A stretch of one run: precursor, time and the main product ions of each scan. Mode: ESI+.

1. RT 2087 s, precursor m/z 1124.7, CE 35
994.6   6.6
995.6   6.6
1037.6   3.2
1038.6   3.3
1065.7   100.0
1066.7   95.9
1096.8   3.3
1105.7   22.4
1106.7   24.1

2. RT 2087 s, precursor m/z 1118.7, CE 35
353.4   24.4
537.5   13.5
603.2   31.0
666.4   23.6
673.3   66.7
719.1   10.9
771.3   14.6
794.2   100.0
956.5   23.0
1100.9   39.6
1101.8   13.9

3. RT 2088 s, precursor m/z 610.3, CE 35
195.1   13.3
236.2   7.5
365.2   12.5
366.3   4.3
368.2   11.8
397.3   100.0
398.3   26.9
434.2   3.2
436.1   14.3
437.1   3.3
448.2   91.0
449.3   23.4
577.3   22.9
578.3   8.1
592.2   4.0

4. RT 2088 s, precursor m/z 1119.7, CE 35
349.9   8.8
573.2   21.8
748.2   14.8
779.2   30.7
795.3   100.0
849.7   43.5
879.5   23.6
957.2   45.3
972.4   32.4
988.8   24.8
1055.7   15.1
1075.6   40.4
1083.8   43.7
1091.5   11.7
1092.9   31.0

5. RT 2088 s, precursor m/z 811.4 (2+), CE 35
666.1   11.9
680.1   45.0
680.9   8.4
722.7   12.5
727.7   3.4
736.6   100.0
737.5   13.5
787.9   7.0
788.5   11.4
793.2   6.0
794.0   5.0
801.7   5.7
1065.5   6.8
1066.5   4.2
1164.5   13.9
1165.6   9.0
1166.5   3.6
1221.6   6.0
1222.6   4.6

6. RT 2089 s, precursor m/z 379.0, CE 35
309.9   30.2
311.0   100.0

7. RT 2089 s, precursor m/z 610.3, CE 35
195.2   16.2
224.2   3.3
236.2   7.0
365.2   9.7
366.3   4.3
368.2   11.4
397.3   100.0
398.3   25.2
434.3   3.1
436.1   14.7
437.2   3.4
448.2   95.1
449.3   27.4
577.3   19.5
578.4   8.5

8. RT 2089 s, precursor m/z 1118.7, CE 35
670.6   29.7
794.4   18.8
872.6   39.4
877.6   19.0
920.2   84.9
956.0   29.2
1072.5   100.0
1082.2   28.4
1086.8   66.9

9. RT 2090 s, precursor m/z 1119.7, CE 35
485.6   11.1
664.3   64.0
674.1   36.3
679.8   19.8
731.5   12.6
760.6   79.3
774.9   64.3
779.4   24.5
781.6   35.6
795.3   54.8
811.0   38.8
818.5   53.4
840.3   40.5
957.5   21.6
989.4   48.0
1005.7   14.4
1020.7   22.7
1075.7   100.0
1087.6   20.0
1091.8   57.7

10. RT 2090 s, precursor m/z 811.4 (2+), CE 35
665.8   8.8
666.5   7.9
680.1   51.6
681.0   6.8
722.4   7.0
723.1   8.7
727.7   3.2
736.6   100.0
737.5   21.1
788.1   20.9
788.9   4.8
792.9   4.6
793.6   7.8
801.7   6.8
994.6   3.0
1065.5   7.6
1066.5   4.5
1164.5   16.5
1165.6   10.4
1221.6   5.4
1222.6   4.1

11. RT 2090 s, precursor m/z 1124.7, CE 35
994.7   4.9
995.6   6.5
1038.7   3.9
1065.6   45.2
1066.6   100.0
1096.7   4.1
1105.8   15.3
1106.7   20.7

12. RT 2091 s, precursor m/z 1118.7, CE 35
794.4   100.0
836.1   32.7
850.5   22.5
955.4   21.3
956.4   70.6

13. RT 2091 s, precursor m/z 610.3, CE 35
195.1   14.0
236.2   6.4
365.2   11.8
366.2   4.1
368.2   11.2
397.3   100.0
398.3   21.4
436.2   11.0
437.2   3.0
448.2   94.7
449.2   22.3
577.3   21.0
578.4   8.2
592.2   3.5

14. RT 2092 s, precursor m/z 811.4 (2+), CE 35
308.1   3.8
665.8   5.7
666.5   13.2
679.8   22.4
680.5   49.6
722.7   14.7
723.4   5.2
728.3   7.9
736.4   62.6
737.0   100.0
788.2   25.3
789.0   7.8
793.3   9.3
793.9   6.4
801.9   4.8
1065.5   9.4
1066.5   6.0
1164.6   15.8
1165.5   19.6
1166.6   6.9
1221.5   4.3
1222.6   7.4

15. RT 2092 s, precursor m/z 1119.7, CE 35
430.6   10.6
523.4   5.5
581.2   17.8
632.5   23.2
664.6   18.6
706.4   21.4
810.6   12.2
819.5   20.9
822.1   56.4
837.3   8.1
862.5   27.6
894.5   14.3
903.9   23.1
937.4   28.8
939.7   33.2
957.7   100.0
990.4   26.1
1008.8   17.0
1074.6   30.0
1089.4   7.7
1101.7   14.6

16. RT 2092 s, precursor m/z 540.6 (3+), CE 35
178.3   22.2
299.3   12.4
389.3   10.6
424.2   57.9
430.6   27.3
462.2   37.0
469.1   25.0
484.3   21.0
499.4   17.2
504.5   32.4
521.8   61.8
522.9   100.0
592.2   27.3

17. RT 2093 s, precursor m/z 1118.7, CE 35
498.1   8.6
514.4   34.2
688.4   31.1
794.7   100.0
910.2   42.7
920.0   37.3
956.4   54.8
1075.6   68.1
1091.8   35.1

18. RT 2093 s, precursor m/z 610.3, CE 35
195.1   15.9
236.3   6.7
365.2   10.3
366.3   4.4
368.2   9.9
397.2   97.7
398.2   30.3
436.3   13.6
448.2   100.0
449.3   31.6
577.3   22.4
578.3   11.5
592.3   3.6

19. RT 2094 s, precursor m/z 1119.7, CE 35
683.2   100.0
686.2   25.8
777.3   53.6
877.8   9.3
939.5   16.2
1073.7   26.0
1089.8   63.2
1091.9   68.8
1100.9   13.0

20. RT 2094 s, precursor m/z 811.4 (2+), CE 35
666.2   11.6
679.8   14.3
680.5   48.1
722.8   15.0
723.6   4.0
727.8   3.4
728.4   3.5
736.7   100.0
737.6   21.0
788.3   17.7
789.0   5.4
793.3   6.3
794.0   5.3
1065.6   4.7
1066.6   6.5
1164.5   10.4
1165.6   15.7
1166.6   5.3
1221.6   3.1
1222.6   6.2

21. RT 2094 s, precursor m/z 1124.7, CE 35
994.6   7.2
995.6   6.7
1037.7   3.0
1038.7   3.8
1065.7   100.0
1066.6   98.0
1095.7   3.7
1096.7   3.5
1105.7   22.1
1106.7   25.6

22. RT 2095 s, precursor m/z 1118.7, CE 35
684.6   42.9
705.3   70.8
747.3   48.6
873.5   36.4
938.5   77.4
956.4   86.1
1023.5   100.0
1068.7   75.6
1100.6   60.0

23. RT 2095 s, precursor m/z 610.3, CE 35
174.2   3.1
195.1   12.9
236.2   7.0
365.2   11.4
366.3   4.9
368.2   10.6
369.3   3.2
397.3   99.7
398.2   26.5
436.1   14.6
437.2   3.4
448.2   100.0
449.2   26.1
577.2   23.7
578.3   10.1
592.3   3.8

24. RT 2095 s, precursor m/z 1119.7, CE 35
429.6   22.2
501.3   73.9
740.9   25.1
771.2   43.9
795.3   63.2
796.6   85.5
811.0   100.0
834.6   39.8
962.4   21.8
1031.8   50.2
1075.7   13.9
1091.7   36.7
1101.3   19.9

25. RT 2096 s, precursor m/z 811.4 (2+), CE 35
666.1   13.0
680.1   46.1
680.9   9.8
722.9   13.8
727.6   4.1
736.6   100.0
737.5   18.1
788.2   19.8
789.0   4.7
793.1   6.7
793.9   3.7
801.8   7.5
994.5   4.0
1065.5   6.5
1066.4   5.6
1164.6   16.0
1165.6   15.0
1166.5   3.8
1221.5   5.6
1222.6   5.6

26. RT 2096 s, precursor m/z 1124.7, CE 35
994.6   6.9
995.6   7.2
1038.6   4.0
1065.7   83.5
1066.7   100.0
1095.7   3.4
1096.7   3.1
1105.6   18.8
1106.6   25.8

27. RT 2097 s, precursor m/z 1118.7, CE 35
507.4   14.2
776.3   28.1
794.5   100.0
833.4   13.9
956.4   63.0
988.4   33.8
1007.4   32.4
1022.9   20.6
1082.7   16.8
1100.4   18.7

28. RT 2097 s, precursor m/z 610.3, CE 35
195.1   16.2
196.2   3.2
224.1   3.2
236.1   7.2
365.2   14.4
366.1   4.7
368.2   12.0
397.2   98.0
398.2   33.5
434.2   3.6
436.1   14.6
437.3   5.2
448.2   100.0
449.3   33.7
577.2   21.9
578.3   10.5
592.2   3.2

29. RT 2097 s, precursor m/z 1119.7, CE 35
373.3   54.8
426.4   10.5
579.3   14.2
680.3   100.0
793.4   6.8
795.5   43.7
810.2   20.0
836.5   66.8
956.9   36.6
1089.0   37.5
1101.6   26.0

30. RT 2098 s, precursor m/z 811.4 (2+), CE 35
666.2   12.8
680.2   58.2
680.9   10.3
722.7   12.1
727.8   5.0
736.6   100.0
737.4   29.3
787.9   6.0
788.6   19.0
793.1   6.7
793.9   6.6
801.7   4.3
994.5   4.0
1065.4   5.8
1066.4   6.4
1164.6   14.7
1165.6   17.3
1166.6   4.0
1221.6   5.0
1222.6   6.8
